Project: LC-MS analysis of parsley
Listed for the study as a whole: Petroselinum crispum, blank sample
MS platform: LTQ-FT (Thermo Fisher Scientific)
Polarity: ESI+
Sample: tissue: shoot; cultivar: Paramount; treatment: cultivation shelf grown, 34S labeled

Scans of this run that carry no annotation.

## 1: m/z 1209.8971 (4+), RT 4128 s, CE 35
major (above 20% of base peak): 1757.2223 / 1602.6228 / 1451.2467 / 1306.3457 / 1192.7822 / 1166.6575 / 1165.7766 / 1155.6898 / 1076.4310 / 1036.6144 / 955.5845 / 886.4945 / 808.2932 / 698.6676.

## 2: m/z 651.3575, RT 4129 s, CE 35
minor (below 5%): 632.8428 / 475.2238 / 433.1562. moderate (5-20%): 565.2850. major (above 20% of base peak): 519.2629 / 271.0545.

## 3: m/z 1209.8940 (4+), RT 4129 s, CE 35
moderate (5-20%): 1839.2999 / 1757.2390 / 1475.9406 / 1448.3834 / 1172.3190 / 1127.0002 / 1055.4104 / 1034.2637 / 961.6208. major (above 20% of base peak): 1477.2770 / 1394.3418 / 1299.9172 / 1262.5195 / 1164.5458.

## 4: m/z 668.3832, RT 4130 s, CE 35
major (above 20% of base peak): 658.7490 / 655.7697 / 650.3436 / 649.4553 / 644.7369 / 639.6435 / 638.7147 / 637.3356 / 622.2149 / 607.7552 / 471.3281 / 356.7336 / 329.0633 / 327.0488.

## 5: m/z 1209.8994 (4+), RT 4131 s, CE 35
moderate (5-20%): 812.2893. major (above 20% of base peak): 1463.0138 / 1293.1031 / 1230.4957 / 1191.6652 / 1143.0137 / 1118.1046 / 1089.9738 / 1033.9187 / 894.0541 / 800.7507 / 613.4933 / 612.4923 / 586.3019.

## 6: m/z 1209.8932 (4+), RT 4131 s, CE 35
moderate (5-20%): 1159.4919 / 1144.5002. major (above 20% of base peak): 1477.1510 / 1471.3021 / 1460.9971 / 1354.4426 / 1261.9490 / 1192.5901 / 1165.0852 / 1108.6951 / 1057.6104 / 1048.4904 / 996.2203 / 655.5826.

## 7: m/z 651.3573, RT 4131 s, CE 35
minor (below 5%): 475.2631 / 403.1661. moderate (5-20%): 565.1769 / 433.0929. major (above 20% of base peak): 519.1775 / 271.0653.

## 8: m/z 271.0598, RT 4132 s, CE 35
moderate (5-20%): 261.8962 / 234.8389 / 229.9257 / 229.1540 / 201.1953 / 185.2316 / 153.8637 / 144.8678 / 119.0741. major (above 20% of base peak): 253.2168 / 243.0855 / 225.1777 / 203.0780 / 152.9875.

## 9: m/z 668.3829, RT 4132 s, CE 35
major (above 20% of base peak): 651.2103 / 650.3003 / 649.6413 / 640.8058 / 633.2496 / 626.3483 / 586.7492 / 558.9480 / 554.6577 / 536.1694 / 515.2255 / 511.3728 / 412.3713 / 341.1817.

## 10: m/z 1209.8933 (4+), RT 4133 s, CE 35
major (above 20% of base peak): 1773.4945 / 1674.8273 / 1471.2513 / 1451.2252 / 1262.8247 / 1192.7262 / 1190.0477 / 1164.3735 / 1111.6924 / 1107.3796 / 1036.1832 / 910.5645 / 868.8864 / 654.2747.

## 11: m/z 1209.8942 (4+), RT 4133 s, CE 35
moderate (5-20%): 1173.5206 / 1165.9656 / 967.6835 / 867.5554 / 632.4242. major (above 20% of base peak): 1749.1295 / 1507.3344 / 1192.7516 / 1191.6234 / 1174.8916 / 1134.0586 / 1133.3879 / 1046.4602 / 628.1553.

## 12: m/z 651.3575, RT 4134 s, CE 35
minor (below 5%): 475.1380 / 403.2612. moderate (5-20%): 565.1758 / 433.1904. major (above 20% of base peak): 519.1390 / 271.1449.
